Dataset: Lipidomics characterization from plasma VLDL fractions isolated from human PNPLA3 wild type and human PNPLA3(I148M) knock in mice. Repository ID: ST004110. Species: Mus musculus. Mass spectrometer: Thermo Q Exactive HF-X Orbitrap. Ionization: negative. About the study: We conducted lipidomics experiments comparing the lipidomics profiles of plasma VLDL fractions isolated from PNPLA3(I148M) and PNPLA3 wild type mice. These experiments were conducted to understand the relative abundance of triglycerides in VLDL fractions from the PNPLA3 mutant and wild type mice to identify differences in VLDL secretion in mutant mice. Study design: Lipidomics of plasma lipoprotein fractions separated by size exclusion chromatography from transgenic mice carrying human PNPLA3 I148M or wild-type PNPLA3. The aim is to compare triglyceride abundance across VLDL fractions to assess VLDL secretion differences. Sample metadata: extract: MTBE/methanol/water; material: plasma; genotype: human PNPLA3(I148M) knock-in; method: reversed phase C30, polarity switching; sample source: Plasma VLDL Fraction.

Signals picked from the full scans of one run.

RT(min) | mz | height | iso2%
12.02 | 348.870 | 1.2e6 | -
12.02 | 356.901 | 5.8e5 | -
12.02 | 560.876 | 2.8e5 | -
12.02 | 358.899 | 2.7e5 | -
12.02 | 312.911 | 2.6e5 | -
12.02 | 350.868 | 2.3e5 | -
12.08 | 797.604 | 1.0e6 | -
12.08 | 719.588 | 3.3e5 | 35
12.22 | 249.006 | 3.4e5 | -
12.23 | 248.949 | 2.8e5 | -
12.25 | 729.617 | 3.4e6 | 14
12.25 | 709.648 | 6.9e5 | -
12.25 | 248.945 | 3.2e5 | -
12.26 | 552.877 | 7.2e5 | -
12.26 | 468.942 | 6.1e5 | -
12.26 | 492.856 | 2.6e5 | -
12.26 | 542.856 | 2.4e5 | -
12.28 | 312.043 | 9.0e5 | -
12.28 | 280.940 | 6.6e5 | -
12.28 | 520.912 | 6.5e5 | 43
12.28 | 248.897 | 6.3e5 | -
12.28 | 384.936 | 4.3e5 | -
12.28 | 456.898 | 2.9e5 | -
12.28 | 584.841 | 2.0e5 | -
12.29 | 396.891 | 4.1e5 | -
12.29 | 484.955 | 4.0e5 | -
12.29 | 500.907 | 3.8e5 | -
12.29 | 460.892 | 2.1e5 | -
12.30 | 426.968 | 1.1e6 | -
12.30 | 518.916 | 8.9e5 | -
12.30 | 554.874 | 6.1e5 | -
12.30 | 470.939 | 5.8e5 | 59
12.30 | 550.880 | 5.5e5 | -
12.30 | 536.864 | 4.7e5 | -
12.30 | 482.958 | 4.7e5 | -
12.30 | 383.080 | 4.1e5 | -
12.30 | 293.176 | 3.5e5 | -
12.30 | 586.838 | 3.2e5 | -
12.32 | 504.901 | 9.6e5 | 63
12.32 | 502.903 | 8.2e5 | -
12.32 | 538.861 | 5.8e5 | 86
12.32 | 280.983 | 4.0e5 | -
12.32 | 514.922 | 3.3e5 | -
12.32 | 458.895 | 2.7e5 | -
12.32 | 556.870 | 2.4e5 | -
12.32 | 490.859 | 2.3e5 | -
12.33 | 516.919 | 8.5e5 | -
12.33 | 466.945 | 2.9e5 | -
12.33 | 508.894 | 2.7e5 | -
12.33 | 588.835 | 2.7e5 | -
12.33 | 506.872 | 2.7e5 | -
12.33 | 494.853 | 2.3e5 | -
12.33 | 486.952 | 2.2e5 | -
12.33 | 470.913 | 2.1e5 | -
12.35 | 248.901 | 9.4e5 | -
12.35 | 248.941 | 3.6e5 | -
12.35 | 249.002 | 3.4e5 | -
12.35 | 781.633 | 2.8e5 | -
12.35 | 850.627 | 2.6e5 | -
12.35 | 548.883 | 2.1e5 | -
12.36 | 782.640 | 5.2e6 | 12
12.36 | 249.046 | 1.0e6 | -
12.36 | 248.997 | 3.5e5 | -
12.38 | 249.042 | 6.1e5 | -
12.39 | 574.885 | 2.5e5 | -
12.39 | 777.636 | 2.3e5 | -
12.41 | 740.548 | 8.5e6 | 12
12.41 | 739.542 | 5.7e5 | -
12.41 | 808.536 | 3.1e5 | -
12.41 | 570.891 | 2.4e5 | -
12.41 | 606.849 | 2.2e5 | -
12.41 | 813.599 | 2.1e5 | -
12.41 | 604.852 | 2.0e5 | -
12.54 | 248.944 | 3.4e5 | -
12.59 | 212.911 | 3.6e5 | -
12.59 | 296.982 | 2.5e5 | -
12.63 | 346.872 | 1.3e6 | -
12.63 | 348.870 | 8.0e5 | -
12.63 | 356.901 | 4.5e5 | -
12.63 | 560.876 | 2.4e5 | -
12.65 | 358.899 | 2.1e5 | -
12.74 | 249.049 | 7.6e5 | -
12.88 | 248.897 | 6.7e5 | -
13.00 | 249.045 | 8.6e5 | -
13.00 | 248.949 | 3.0e5 | -
13.04 | 248.954 | 3.7e5 | -
13.12 | 346.872 | 1.2e6 | -
13.12 | 348.870 | 9.9e5 | -
13.12 | 560.876 | 3.6e5 | -
13.13 | 248.901 | 8.8e5 | -
13.13 | 356.901 | 4.6e5 | -
13.13 | 358.899 | 2.2e5 | -
13.15 | 584.906 | 2.1e5 | -
13.16 | 372.114 | 2.4e5 | -
13.18 | 249.049 | 7.4e5 | -
13.18 | 371.119 | 4.4e5 | -
13.18 | 622.862 | 2.3e5 | -
13.22 | 797.606 | 2.1e7 | 13
13.22 | 329.108 | 2.2e6 | -
13.22 | 796.600 | 1.3e6 | -
13.22 | 502.903 | 3.1e5 | -
13.22 | 933.582 | 2.7e5 | -
13.22 | 518.916 | 2.3e5 | -
13.23 | 865.594 | 9.6e5 | 15
13.23 | 504.900 | 2.4e5 | -
13.23 | 359.108 | 2.3e5 | -
13.23 | 299.098 | 2.1e5 | -
13.25 | 426.968 | 6.4e5 | -
13.25 | 468.942 | 2.1e5 | -
13.26 | 249.046 | 8.9e5 | -
13.26 | 813.599 | 2.0e5 | -
13.28 | 248.905 | 6.3e5 | -
13.28 | 620.865 | 2.5e5 | -
13.31 | 383.080 | 4.2e5 | -
13.34 | 248.939 | 2.9e5 | -
13.34 | 316.096 | 2.4e5 | -
13.40 | 248.902 | 8.4e5 | -
13.53 | 709.553 | 1.6e6 | 13
13.65 | 346.872 | 1.4e6 | -
13.65 | 348.870 | 1.0e6 | -
13.65 | 560.876 | 2.7e5 | -
13.67 | 249.042 | 6.8e5 | -
13.68 | 356.901 | 3.7e5 | -
13.88 | 663.569 | 2.7e5 | -
13.89 | 248.945 | 3.5e5 | -
13.94 | 346.872 | 8.7e5 | -
13.94 | 348.870 | 6.9e5 | -
13.94 | 249.042 | 6.4e5 | -
13.94 | 222.969 | 3.0e5 | -
13.98 | 248.949 | 2.9e5 | -
14.03 | 248.900 | 8.6e5 | -
14.04 | 249.045 | 9.3e5 | -
14.07 | 249.007 | 3.4e5 | -
14.11 | 248.905 | 6.1e5 | -
14.13 | 248.898 | 7.3e5 | -
14.17 | 248.900 | 8.4e5 | -
14.35 | 348.870 | 5.4e5 | -
14.39 | 248.945 | 3.2e5 | -
14.42 | 249.050 | 4.9e5 | -
14.50 | 1017.839 | 2.7e5 | -
14.51 | 1095.855 | 4.0e5 | 28
14.53 | 1027.868 | 2.4e6 | 28
14.56 | 1007.899 | 3.4e5 | 26
14.57 | 231.932 | 1.9e6 | -
14.57 | 299.919 | 2.6e5 | -
14.58 | 248.898 | 8.0e5 | -
14.60 | 346.872 | 1.5e6 | -
14.60 | 348.870 | 1.1e6 | -
14.60 | 498.785 | 5.2e5 | -
14.60 | 356.901 | 4.4e5 | -
14.60 | 560.876 | 3.1e5 | -
14.69 | 248.941 | 3.5e5 | -
14.77 | 248.985 | 1.0e6 | -
14.77 | 249.006 | 3.3e5 | -
15.06 | 249.042 | 5.6e5 | -
15.07 | 249.002 | 3.2e5 | -
15.12 | 249.046 | 8.5e5 | -
15.16 | 248.902 | 8.7e5 | -
15.18 | 248.906 | 4.7e5 | -
15.19 | 248.945 | 3.2e5 | -
15.32 | 212.911 | 2.9e5 | -
15.37 | 249.010 | 2.0e5 | -
15.50 | 248.949 | 2.4e5 | -
15.60 | 248.906 | 3.9e5 | -
15.62 | 248.898 | 7.8e5 | -
15.62 | 346.872 | 7.1e5 | -
15.62 | 356.901 | 2.6e5 | -
15.63 | 249.042 | 7.5e5 | -
15.78 | 378.919 | 2.8e5 | -
15.82 | 248.939 | 3.5e5 | -
15.82 | 249.002 | 3.5e5 | -
15.82 | 248.949 | 2.6e5 | -
15.85 | 249.045 | 8.7e5 | -
15.85 | 248.905 | 5.0e5 | -
15.87 | 249.006 | 3.3e5 | -
15.94 | 248.941 | 3.1e5 | -
15.97 | 346.872 | 1.4e6 | -
15.97 | 348.870 | 1.1e6 | -
15.97 | 560.876 | 4.2e5 | -
15.97 | 356.901 | 3.2e5 | -
15.97 | 352.854 | 2.5e5 | -
16.10 | 249.048 | 7.9e5 | -
16.21 | 248.902 | 8.7e5 | -
16.21 | 346.872 | 7.8e5 | -
16.21 | 348.870 | 5.0e5 | -
16.28 | 346.872 | 5.8e5 | -
16.28 | 348.870 | 4.7e5 | -
16.31 | 248.985 | 1.1e6 | -
16.31 | 249.045 | 8.5e5 | -
16.34 | 248.905 | 6.1e5 | -
16.51 | 212.910 | 3.4e5 | -
16.51 | 248.945 | 3.2e5 | -
16.53 | 346.872 | 5.8e5 | -
16.53 | 348.870 | 4.2e5 | -
16.72 | 249.042 | 5.6e5 | -
16.76 | 249.002 | 2.7e5 | -
16.90 | 248.898 | 6.7e5 | -
16.91 | 249.964 | 2.0e5 | -
16.98 | 248.901 | 8.8e5 | -
17.01 | 248.945 | 3.0e5 | -
